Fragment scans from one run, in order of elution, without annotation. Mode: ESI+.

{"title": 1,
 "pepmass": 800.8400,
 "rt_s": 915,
 "mz": [739.7526,740.5190,741.4540,742.4987,757.4803],
 "intensity": [20,100,73,21,5]}

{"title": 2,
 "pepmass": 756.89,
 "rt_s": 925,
 "mz": [551.5956,572.5690,573.5538,574.6537,696.6465,697.4966,698.5187],
 "intensity": [6,4,27,8,27,100,32]}

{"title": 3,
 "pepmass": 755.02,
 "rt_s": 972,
 "mz": [571.5386,572.4910,694.7416,695.4342,696.4257],
 "intensity": [29,11,12,100,33]}

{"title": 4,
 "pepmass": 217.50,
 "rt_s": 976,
 "mz": [84.9354,86.0990,112.1252,141.1207,146.1692,150.1100,156.1751,157.0672,158.1203,159.1217,160.0543,180.9717,200.2230,201.2438],
 "intensity": [100,7,10,12,18,22,23,29,69,73,6,24,51,34]}

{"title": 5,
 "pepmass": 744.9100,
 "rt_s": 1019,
 "mz": [603.6477,684.5992,685.4653,686.4712],
 "intensity": [4,32,100,26]}

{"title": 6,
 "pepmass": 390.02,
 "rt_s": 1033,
 "mz": [235.1851,271.1760,272.9368,300.0533,301.7700,314.3111,331.2370,332.1033,333.3589,343.2444,347.2498,358.3738,371.3009,372.0658],
 "intensity": [18,21,29,16,25,16,100,33,26,28,17,14,24,17]}

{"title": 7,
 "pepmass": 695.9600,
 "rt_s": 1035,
 "mz": [311.3636,463.2468,503.5723,504.3783,519.4854,561.4404,571.5225,572.5427,577.5148,619.5182,620.4240,635.4586,637.5259,639.3718],
 "intensity": [50,23,31,29,46,100,42,63,28,53,35,48,95,22]}

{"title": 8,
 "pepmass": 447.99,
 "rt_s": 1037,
 "mz": [337.3263,379.1410,385.3459,387.4008,389.3666,390.3624,401.1200,402.0014,403.2697,410.0964,415.2630,416.3964,417.1817,430.3523],
 "intensity": [58,29,27,35,100,27,50,19,42,25,54,22,34,21]}

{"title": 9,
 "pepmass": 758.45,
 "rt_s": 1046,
 "mz": [574.5211,575.5214,697.4332,698.4839,699.4684],
 "intensity": [18,5,13,100,27]}

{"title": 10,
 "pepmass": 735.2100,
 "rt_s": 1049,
 "mz": [394.4772,456.4654,478.3402,496.4561,551.6071,607.3483,657.5028,675.5640,678.6102,688.0546,699.5616,700.5557,703.6428,712.1141],
 "intensity": [36,29,29,50,39,49,41,46,54,30,59,100,87,61]}

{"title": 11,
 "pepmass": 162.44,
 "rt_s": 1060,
 "mz": [59.9950,60.9942,84.9886,102.0321,103.0427,103.9983],
 "intensity": [99,4,7,25,100,6]}

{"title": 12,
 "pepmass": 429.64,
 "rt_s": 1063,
 "mz": [297.1345,303.1666,311.3552,339.3189,343.0759,361.2581,362.2046,369.3120,383.1190,386.2960,387.2503,388.3213,397.2557,410.3503],
 "intensity": [10,10,37,19,14,24,10,17,27,11,100,17,18,17]}

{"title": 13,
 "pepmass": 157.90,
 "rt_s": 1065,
 "mz": [72.0685,84.0949,88.9854,114.0803,115.1098,141.1624],
 "intensity": [11,5,100,6,5,10]}

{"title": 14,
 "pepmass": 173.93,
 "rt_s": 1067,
 "mz": [71.9477,85.1067,86.0251,104.9968,115.0981,116.0313,128.9386,133.1391,141.1394,143.0503,146.8959,154.8668,156.1436,157.1823],
 "intensity": [11,6,5,22,22,4,7,6,9,8,4,10,100,41]}

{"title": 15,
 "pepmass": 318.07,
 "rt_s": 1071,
 "mz": [167.0920,169.8774,228.1687,256.2186,257.2501,271.1088,274.1553,275.1263,285.1762,288.1580,299.2016,300.3479,301.3090,304.1231],
 "intensity": [26,13,16,75,10,11,100,26,12,10,13,16,8,7]}

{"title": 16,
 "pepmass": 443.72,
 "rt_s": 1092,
 "mz": [399.1995,400.2149,401.2947,413.2468,414.3219],
 "intensity": [100,35,7,14,7]}

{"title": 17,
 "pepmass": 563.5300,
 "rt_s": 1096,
 "mz": [447.4761,473.2182,487.4302,489.4675,501.5890,503.5068,504.3609,505.5125,516.5839,517.3906,531.4603,544.5204,545.5192,546.5826],
 "intensity": [25,16,18,18,17,39,33,56,17,28,25,57,100,52]}

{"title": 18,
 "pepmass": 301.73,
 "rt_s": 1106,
 "mz": [167.0924,181.0834,197.0683,232.9267,240.2035,243.0833,245.2386,255.1973,256.1733,256.9749,266.2632,283.1580,284.2845,285.2365],
 "intensity": [14,15,22,12,15,23,17,100,13,19,13,66,29,21]}

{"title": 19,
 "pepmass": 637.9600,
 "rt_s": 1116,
 "mz": [445.3372,503.4531,504.5649,519.3557,521.3037,561.3691,562.4343,577.3381,579.4459,580.5040,591.0233,605.5131,619.5807,620.5308],
 "intensity": [29,79,28,31,49,100,41,62,91,35,29,26,43,26]}

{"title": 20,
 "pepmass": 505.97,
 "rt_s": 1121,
 "mz": [331.2159,389.3154,415.4443,429.3077,430.4075,445.3250,446.5208,447.3726,448.3372,459.4956,461.4360,473.4405,487.2589,488.2821],
 "intensity": [15,18,11,36,18,48,19,100,18,19,10,30,55,15]}

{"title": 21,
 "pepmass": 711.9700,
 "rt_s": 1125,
 "mz": [620.4142,623.4885,637.6792,649.7168,650.4950,651.4392,652.4234,653.4648,678.7637,679.6002,680.4788,692.3794,693.4838,695.4073],
 "intensity": [20,12,15,16,100,44,17,15,15,12,13,25,44,12]}

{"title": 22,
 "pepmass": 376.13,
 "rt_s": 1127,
 "mz": [249.2542,261.1726,303.1363,307.1636,315.2635,317.2609,319.2973,329.2263,330.1976,331.2908,333.2949,343.1896,344.3165,345.4178],
 "intensity": [29,19,15,16,30,40,46,100,25,42,18,52,36,31]}

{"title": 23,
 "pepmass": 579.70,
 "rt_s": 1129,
 "mz": [281.3107,298.7183,445.2980,461.1592,503.3818,519.3199,520.5828,521.5494,533.3762,546.5618,547.4672,548.4493,560.7592,561.4221],
 "intensity": [38,21,45,30,43,100,27,62,20,24,47,24,37,77]}

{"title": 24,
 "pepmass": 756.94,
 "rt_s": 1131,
 "mz": [551.5324,572.6777,573.5725,574.5915,696.5916,697.4929,698.5322],
 "intensity": [5,8,25,9,34,100,30]}

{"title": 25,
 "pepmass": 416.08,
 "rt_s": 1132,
 "mz": [301.1643,302.2346,303.1757,327.1474,369.2079,371.1704,372.2671,373.2330,383.3927,385.2521,386.2689,387.3776,397.2481,399.3010],
 "intensity": [4,9,13,6,4,100,33,12,4,16,13,7,5,6]}

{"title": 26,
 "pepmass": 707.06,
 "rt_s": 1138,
 "mz": [561.2076,603.4943,617.4106,646.5397,647.4572,661.5400,662.6276,663.4918,664.5491,674.5939,675.6360,677.7954,689.4767,705.5471],
 "intensity": [35,28,44,73,61,100,51,82,28,32,42,29,33,52]}

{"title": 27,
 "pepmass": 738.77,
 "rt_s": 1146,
 "mz": [597.5435,619.4247,621.4986,649.4819,675.4871,677.5456,678.4926,679.4908,680.5096,695.4902,705.5905,707.7252,720.5023,721.3318],
 "intensity": [20,18,25,23,24,58,31,61,21,45,23,100,19,25]}

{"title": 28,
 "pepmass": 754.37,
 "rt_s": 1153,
 "mz": [561.4460,571.6366,619.4850,677.5834,694.7222,695.5928],
 "intensity": [4,32,5,7,11,100]}

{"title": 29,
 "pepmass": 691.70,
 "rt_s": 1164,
 "mz": [535.5221,561.4800,577.4825,617.3590,631.3672,633.5485,635.5894,637.6405,645.2036,649.5625,659.6061,672.6330,673.4025,674.5883],
 "intensity": [22,30,21,21,100,51,36,21,19,69,24,45,99,20]}

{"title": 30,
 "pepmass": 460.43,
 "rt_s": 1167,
 "mz": [235.0764,313.1368,347.1708,371.3576,399.1711,401.3743,415.2997,417.3601,427.2994,430.2809,431.3611,441.3340,442.3394,443.2456],
 "intensity": [13,14,19,20,15,100,19,10,13,25,14,19,12,8]}

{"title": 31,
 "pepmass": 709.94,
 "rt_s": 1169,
 "mz": [427.0670,563.3486,585.6642,619.3889,648.9498,649.5741,650.6285,651.4352,662.9711,664.0116,665.7148,678.6944,679.5617,691.9605],
 "intensity": [19,30,29,35,21,100,40,30,56,40,33,28,21,18]}

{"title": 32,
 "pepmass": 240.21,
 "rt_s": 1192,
 "mz": [135.0486,151.1758,153.0163,181.0702,193.1660,194.0425,194.9720,196.0835,197.0231,207.0974,209.1687,221.0956,222.0542,223.1373],
 "intensity": [20,19,45,20,24,19,100,27,21,43,24,72,38,39]}

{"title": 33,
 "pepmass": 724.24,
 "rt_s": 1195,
 "mz": [340.2704,372.1230,374.1434,459.3228,577.5108,599.5470,600.5309,625.5322,637.4866,664.3462,665.4169,677.8032,681.6075,705.2662],
 "intensity": [5,20,19,4,12,100,17,7,5,6,13,6,11,5]}

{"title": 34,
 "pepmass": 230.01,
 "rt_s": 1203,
 "mz": [107.9560,111.0393,125.0408,127.0201,154.9260,169.0620,169.9857,183.1543,184.0104,197.0282,198.0226,211.0618,212.1677,213.1631],
 "intensity": [18,16,100,23,18,24,25,41,28,53,37,40,82,16]}

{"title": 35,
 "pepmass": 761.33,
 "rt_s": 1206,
 "mz": [437.2995,478.5475,479.4264,480.4445,496.4651,504.4727,505.4760,630.9351,699.6246,700.4218,701.4315,717.5168,728.3762,729.5463],
 "intensity": [16,38,28,18,19,64,18,16,17,21,85,69,19,100]}

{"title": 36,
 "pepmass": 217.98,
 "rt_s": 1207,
 "mz": [84.9832,88.0683,102.0041,156.0953,157.1040,159.0764,171.0415,172.8729,174.0787,185.2033,189.1391,199.0543,200.1806,201.0777],
 "intensity": [32,24,25,28,21,56,30,84,20,19,17,31,100,38]}

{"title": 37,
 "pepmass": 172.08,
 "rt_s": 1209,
 "mz": [102.9297,110.0717,111.0564,112.0832,113.1109,125.0585,127.1273,139.0315,140.0492,143.0627,144.1222,153.0574,153.8937,155.1000],
 "intensity": [21,31,31,21,23,20,41,39,21,44,17,93,100,60]}

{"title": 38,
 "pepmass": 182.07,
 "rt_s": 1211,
 "mz": [68.9600,123.0620,124.1382,125.1099,136.0986,149.0777,151.1410,163.0216,164.0014,165.1161],
 "intensity": [5,100,5,10,14,4,5,15,8,59]}

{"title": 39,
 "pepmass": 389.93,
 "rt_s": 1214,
 "mz": [273.2504,291.1677,299.0430,301.1089,303.2256,329.1826,330.6547,331.2661,343.2128,345.1391,357.2781,359.3040,371.1342,372.1952],
 "intensity": [9,8,20,8,9,24,12,100,26,21,21,13,33,21]}

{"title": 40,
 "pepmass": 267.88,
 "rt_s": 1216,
 "mz": [163.1459,170.0372,181.0790,182.0633,195.1995,207.1210,209.0552,223.0017,224.1333,235.1546,236.1565,249.1305,250.1866,250.9953],
 "intensity": [30,9,95,9,27,14,24,100,21,13,9,37,24,8]}

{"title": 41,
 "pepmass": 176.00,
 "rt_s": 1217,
 "mz": [59.9997,112.0338,116.0944,128.9793,130.1129,131.0245,147.0722,157.1300,158.0874,159.0615],
 "intensity": [54,6,58,13,44,8,8,91,100,9]}

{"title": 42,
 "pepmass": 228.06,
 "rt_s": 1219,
 "mz": [141.0078,168.9916,169.9648,181.0845,182.9198,183.9563,195.0986,196.1767,199.0261,209.1784,210.1357,211.1693],
 "intensity": [27,14,9,4,100,15,26,5,4,14,10,5]}

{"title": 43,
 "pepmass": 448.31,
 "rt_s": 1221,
 "mz": [305.2719,331.1319,337.1594,371.4022,387.4202,389.3134,401.2212,402.1457,403.2002,405.4082,415.1942,417.1124,429.4361,430.2568],
 "intensity": [28,22,94,23,65,100,34,35,28,26,34,26,72,30]}

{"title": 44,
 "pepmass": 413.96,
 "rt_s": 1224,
 "mz": [171.0420,189.0838,301.1086,302.2093],
 "intensity": [12,13,100,19]}

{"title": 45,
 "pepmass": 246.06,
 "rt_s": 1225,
 "mz": [84.9720,127.0537,140.9913,186.1222,187.1677,199.1581,201.0525,205.0686,210.9711,213.0685,215.1770,227.1440,228.1754,229.0202],
 "intensity": [77,11,32,13,100,16,20,12,12,21,32,34,41,41]}

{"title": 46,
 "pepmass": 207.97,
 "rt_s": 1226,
 "mz": [80.9746,122.9432,147.0743,148.0376,148.9898,150.0904,162.9366,165.1530,175.0691,176.1010,176.9776,189.1662,190.0819,191.2320],
 "intensity": [12,13,44,50,34,12,100,19,60,19,13,62,74,65]}

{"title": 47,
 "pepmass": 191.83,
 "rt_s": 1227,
 "mz": [62.9626,122.9274,130.1693,144.9859,159.0301,163.1374,173.0552,174.0652,175.0379],
 "intensity": [4,16,5,6,7,4,45,100,24]}

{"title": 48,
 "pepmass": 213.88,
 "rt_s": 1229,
 "mz": [125.1350,127.0435,129.1581,137.1362,139.1570,153.1212,167.1180,168.0552,168.9338,181.0594,181.9754,183.0900,195.0690,196.1481],
 "intensity": [6,11,14,12,10,21,11,7,29,100,12,12,81,30]}

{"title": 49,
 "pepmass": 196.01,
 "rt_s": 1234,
 "mz": [81.0099,121.0049,134.0518,135.1637,137.0762,138.9491,148.9826,150.1105,163.0908,164.0557,165.8940,177.0945,178.0412,179.1784],
 "intensity": [23,31,30,52,25,23,51,27,96,40,26,62,73,100]}

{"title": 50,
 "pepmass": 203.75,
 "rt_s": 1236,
 "mz": [85.0774,112.0392,129.0971,130.1670,135.0544,145.0975,157.0100,158.0646,159.1565,171.0258,175.0272,176.1877,185.1095,186.2061],
 "intensity": [11,15,100,6,19,7,58,14,36,18,56,5,14,9]}

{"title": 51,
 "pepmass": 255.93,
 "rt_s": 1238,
 "mz": [125.0928,164.9752,167.8412,169.0604,183.1116,195.1515,209.1427,210.9886,213.1213,219.0785,223.0965,224.0476,237.1080,238.0896],
 "intensity": [24,27,16,26,35,29,61,44,37,16,49,21,100,32]}

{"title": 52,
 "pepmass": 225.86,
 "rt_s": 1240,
 "mz": [140.9852,159.0608,165.0929,167.1553,178.9552,180.0272,181.0860,183.0449,193.0736,195.1344,197.1100,207.1487,208.0948,209.1328],
 "intensity": [26,31,17,9,10,11,22,100,35,14,14,52,22,15]}

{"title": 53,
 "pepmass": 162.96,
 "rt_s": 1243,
 "mz": [85.0096,102.0565,103.0479,103.8963,145.0166],
 "intensity": [9,28,100,4,7]}

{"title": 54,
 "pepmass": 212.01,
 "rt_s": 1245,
 "mz": [114.0648,123.1189,125.0258,127.1293,151.0265,153.1362,164.9754,167.1161,179.0549,180.1423,183.0743,193.0745,194.0927,195.1383],
 "intensity": [55,54,48,38,27,29,37,100,45,37,38,76,97,66]}

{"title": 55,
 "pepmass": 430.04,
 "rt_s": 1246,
 "mz": [301.2994,311.2735,317.1167,341.4197,354.3289,369.3419,371.3149,383.0267,385.1847,387.2656,393.3622,397.3503,411.0741,412.2063],
 "intensity": [27,63,42,24,23,32,35,80,38,100,28,51,80,70]}

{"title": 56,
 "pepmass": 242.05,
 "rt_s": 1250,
 "mz": [153.1336,155.0106,170.9962,181.1306,195.1029,196.1607,197.0130,199.2378,209.0484,210.1049,210.9874,223.1052,224.1966,225.0259],
 "intensity": [20,15,11,40,15,13,72,17,100,13,12,82,32,28]}

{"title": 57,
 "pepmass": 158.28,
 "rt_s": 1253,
 "mz": [72.0629,89.0176,90.9716,111.1071,115.1180,125.0318,140.0755,141.1608],
 "intensity": [11,100,36,6,7,8,5,14]}

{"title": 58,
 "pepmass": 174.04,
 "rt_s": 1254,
 "mz": [60.0570,85.0416,116.1094,127.1052,129.0555,130.0614,131.0681,143.0471,144.0315,147.0466,155.0826,156.0900,157.0868,158.1737],
 "intensity": [40,11,41,12,23,37,21,20,11,27,31,55,96,100]}

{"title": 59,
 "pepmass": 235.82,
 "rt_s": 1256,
 "mz": [159.0409,161.0669,163.1308,174.0568,175.1298,177.0969,179.2202,188.9526,191.1120,193.1582,203.1189,217.0704,218.1065,219.0370],
 "intensity": [15,23,100,16,19,21,16,34,32,19,48,64,30,22]}

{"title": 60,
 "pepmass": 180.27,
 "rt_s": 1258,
 "mz": [56.9963,105.0783,123.0302,132.9721,135.0627,136.0167,137.0824,138.0921,139.0747,147.9841,151.1525,161.0966,162.1752,163.1613],
 "intensity": [6,6,100,6,21,14,10,17,9,28,10,7,27,44]}

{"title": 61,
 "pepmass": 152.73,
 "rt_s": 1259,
 "mz": [69.0603,107.1411,109.0825,111.0662,121.0175,135.1277,137.1524,143.1643],
 "intensity": [11,4,6,8,9,100,6,4]}

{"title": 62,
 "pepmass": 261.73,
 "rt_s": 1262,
 "mz": [134.9986,143.0396,189.1480,198.9027,200.2077,201.0757,203.0404,203.9742,215.1512,217.0990,229.1503,233.1987,243.0503,244.1370],
 "intensity": [13,9,11,10,11,15,44,10,21,15,35,9,100,25]}

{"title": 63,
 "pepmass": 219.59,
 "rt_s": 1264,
 "mz": [121.1125,133.0204,141.0472,144.9999,159.0958,161.0398,172.9797,174.0044,175.1081,177.0131,191.0282,201.1061,201.9935,203.7916],
 "intensity": [7,8,7,18,21,6,100,6,12,8,21,28,17,6]}

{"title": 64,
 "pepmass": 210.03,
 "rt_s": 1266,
 "mz": [110.9623,135.0233,145.9196,149.1210,151.1750,163.0778,164.1239,165.0556,166.0026,177.0640,178.0249,191.0265,192.0535,193.1568],
 "intensity": [15,15,15,24,22,17,18,22,21,79,16,100,72,42]}

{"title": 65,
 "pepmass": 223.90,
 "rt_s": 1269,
 "mz": [136.9397,155.1156,162.1436,163.0968,165.0823,177.0617,178.0750,179.1397,181.1294,191.1236,192.1262,205.2349,206.0754,207.0751],
 "intensity": [8,20,4,16,13,36,6,50,7,100,5,18,38,17]}

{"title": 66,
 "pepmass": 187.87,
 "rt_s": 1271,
 "mz": [68.9602,83.0130,110.9942,124.0679,125.0475,127.1585,131.1266,142.9744,144.0694,155.1087,156.0813,169.0603,170.0610,171.1405],
 "intensity": [16,11,50,40,24,12,29,28,21,94,29,52,42,100]}

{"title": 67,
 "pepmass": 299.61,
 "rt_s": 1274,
 "mz": [181.0680,186.1876,211.1399,213.1401,225.1011,239.1367,241.1709,253.1680,255.0979,257.2503,267.1790,271.1816,281.0245,282.1635],
 "intensity": [19,16,63,13,25,12,8,26,32,8,26,100,35,13]}

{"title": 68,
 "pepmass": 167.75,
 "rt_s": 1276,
 "mz": [69.0534,90.0897,106.9729,109.0446,121.0588,123.1264,124.0607,134.9250,136.0899,137.1246,139.0914,148.9669,149.9868,151.0576],
 "intensity": [23,10,8,18,43,11,10,13,24,14,12,70,100,13]}

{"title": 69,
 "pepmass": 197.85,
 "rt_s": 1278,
 "mz": [82.9830,111.0440,123.0387,124.9673,137.0083,139.0310,151.1074,152.1371,153.0427,154.0235,165.0196,166.0797,179.0484,179.9798],
 "intensity": [17,8,20,32,12,27,10,9,16,17,58,21,100,29]}

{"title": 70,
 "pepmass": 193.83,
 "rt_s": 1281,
 "mz": [133.1134,134.1122,135.0578,147.1009,148.1204,149.0516,151.1653,152.1224,157.1138,160.9033,163.1380,175.0342,176.0628,177.0069],
 "intensity": [17,13,100,11,15,27,15,11,21,36,11,90,64,11]}

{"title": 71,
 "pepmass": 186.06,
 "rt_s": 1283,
 "mz": [93.0942,110.9557,125.0453,126.1311,131.0535,139.0951,141.0460,143.1178,152.9731,153.9756,156.9913,167.0634,167.9893,169.0435],
 "intensity": [7,10,19,14,7,11,15,9,82,11,35,63,100,12]}

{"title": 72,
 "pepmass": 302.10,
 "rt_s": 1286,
 "mz": [187.0833,240.2062,241.1202,243.1226,245.1173,255.0465,256.1463,257.1787,269.1465,270.2579,271.1692,283.0068,284.0479,285.1262],
 "intensity": [17,25,27,16,43,100,24,46,37,21,34,69,75,21]}

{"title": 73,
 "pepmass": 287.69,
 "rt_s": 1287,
 "mz": [142.9389,150.9136,175.1034,197.0850,219.0498,227.2186,229.1170,240.8877,243.1660,251.2546,255.1174,269.2391,270.1221,271.1285],
 "intensity": [30,27,22,25,25,36,29,60,31,19,22,100,32,22]}

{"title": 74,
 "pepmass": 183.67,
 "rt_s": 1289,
 "mz": [60.0508,68.9254,83.0177,86.0884,97.0230,123.0056,125.0584,136.9153,139.0210,141.0285,150.9727,155.0563,165.0134,166.0117],
 "intensity": [14,8,6,75,6,10,100,7,7,6,24,5,89,28]}

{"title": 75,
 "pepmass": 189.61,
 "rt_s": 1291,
 "mz": [129.1416,130.0526,142.9614,144.0774,144.9455,145.8572,147.0487,157.1247,158.1504,161.0508,170.9850,172.0717,173.1724,175.0989],
 "intensity": [7,19,22,100,19,6,9,69,7,6,44,96,8,8]}

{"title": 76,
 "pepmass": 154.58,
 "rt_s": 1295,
 "mz": [122.0630,123.0969,127.1124,135.9977,137.0654,138.0439],
 "intensity": [7,17,6,100,18,13]}

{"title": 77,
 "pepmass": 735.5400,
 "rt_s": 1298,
 "mz": [447.4649,478.3840,479.4219,496.5410,561.2709,661.9654,675.6465,677.6023,688.9143,702.5188,703.5490,704.4662,716.7277,717.5630],
 "intensity": [12,20,26,15,14,15,16,13,13,30,100,16,32,30]}

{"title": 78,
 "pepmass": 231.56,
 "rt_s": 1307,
 "mz": [84.8878,146.0179,172.1723,173.1720,185.0819,186.0001,186.9498,188.0906,199.0120,199.9770,203.0964,213.1100,214.0297,215.1112],
 "intensity": [76,36,22,89,47,29,23,65,24,36,38,100,99,66]}

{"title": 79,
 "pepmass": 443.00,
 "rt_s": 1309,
 "mz": [399.2601,400.2811,413.2888,415.3188],
 "intensity": [100,26,12,5]}

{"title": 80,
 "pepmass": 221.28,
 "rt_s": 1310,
 "mz": [101.0524,144.8361,161.0870,163.0310,164.1053,175.0299,176.0921,177.0629,177.9580,188.9387,190.1820,193.1317,203.2002,204.1518],
 "intensity": [20,11,11,100,10,41,15,16,56,18,19,10,41,43]}

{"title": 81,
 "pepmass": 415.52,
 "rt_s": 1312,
 "mz": [171.1032,189.0656,190.0638,301.1638,302.2254,303.2385,371.1782,372.3168,386.3566],
 "intensity": [14,6,6,47,100,19,19,6,4]}

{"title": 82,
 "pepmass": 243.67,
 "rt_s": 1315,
 "mz": [128.0290,139.0899,145.0566,170.9950,175.1004,183.1340,197.0793,198.2312,199.0199,211.0248,212.0196,215.0932,225.0220,226.0952],
 "intensity": [21,15,86,17,15,16,63,22,63,100,20,22,96,53]}

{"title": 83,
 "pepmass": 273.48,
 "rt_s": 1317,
 "mz": [104.1187,159.0093,160.0391,204.9310,212.1851,215.1044,227.0058,229.0747,230.1859,241.2140,245.1895,254.2081,255.1153,256.2524],
 "intensity": [100,28,8,9,14,19,7,12,10,35,8,19,44,49]}

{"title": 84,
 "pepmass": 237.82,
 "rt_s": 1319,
 "mz": [123.1346,132.9646,136.1029,155.1239,177.1519,179.1324,191.0651,192.0561,193.0800,205.1073,209.1461,218.9988,220.1488,221.0180],
 "intensity": [17,21,19,9,33,18,29,24,34,28,12,56,14,100]}

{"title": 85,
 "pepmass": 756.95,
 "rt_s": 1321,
 "mz": [551.6301,572.4945,573.4567,574.5446,695.6430,696.6455,697.4623,698.4767],
 "intensity": [8,9,24,9,7,42,100,33]}

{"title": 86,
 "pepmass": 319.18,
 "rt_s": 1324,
 "mz": [251.0649,256.1984,257.2729,261.1469,273.0636,274.1997,275.2503,276.1578,280.7307,287.1484,288.1667,300.2159,301.1872,302.0298],
 "intensity": [11,100,15,15,9,57,13,8,8,86,14,22,35,13]}

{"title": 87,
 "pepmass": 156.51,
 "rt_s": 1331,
 "mz": [110.0317,111.1197,124.9965,128.9696,138.1839,139.0037],
 "intensity": [100,7,5,12,4,22]}

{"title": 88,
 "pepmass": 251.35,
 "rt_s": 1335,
 "mz": [165.1278,179.1266,191.1335,193.0350,195.1648,205.1062,207.1128,208.2021,218.1226,219.1569,223.1176,232.0950,233.0874,234.0435],
 "intensity": [9,17,17,45,16,24,100,21,10,13,13,16,46,20]}

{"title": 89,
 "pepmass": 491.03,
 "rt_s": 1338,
 "mz": [375.4411,418.4088,430.4637,431.3332,432.2703,445.3399,446.2886,455.3018,458.2272,459.2599,460.2053,462.3368,472.2443,472.8677],
 "intensity": [18,19,28,34,28,80,44,30,33,71,25,31,100,28]}

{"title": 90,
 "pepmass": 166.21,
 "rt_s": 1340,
 "mz": [73.9406,74.9548,119.9871,121.0138,123.1271,147.0752,148.0243,149.1196],
 "intensity": [4,14,100,9,5,15,25,22]}

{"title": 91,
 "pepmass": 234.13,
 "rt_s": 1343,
 "mz": [100.1345,145.1724,163.1247,173.1519,175.0928,177.0336,187.2394,189.2212,190.0444,191.1376,203.2009,215.0267,216.0287,217.0182],
 "intensity": [9,5,25,100,5,5,9,12,12,6,8,11,31,27]}

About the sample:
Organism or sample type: Mus musculus
Mass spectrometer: LTQ FT
Preparation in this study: Tissue sections analysed by nanospray desorption electrospray ionization (nanoDESI) on LTQ FT with data-dependent acquisition; various spray solvents (methanol, acetonitrile, acetone, ethyl acetate) and m/z ranges.
Run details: time: embryonic day 12.5; material: abdomen tissue section
Dataset: mouse embryo tissue section nanoDESI data dependent collection
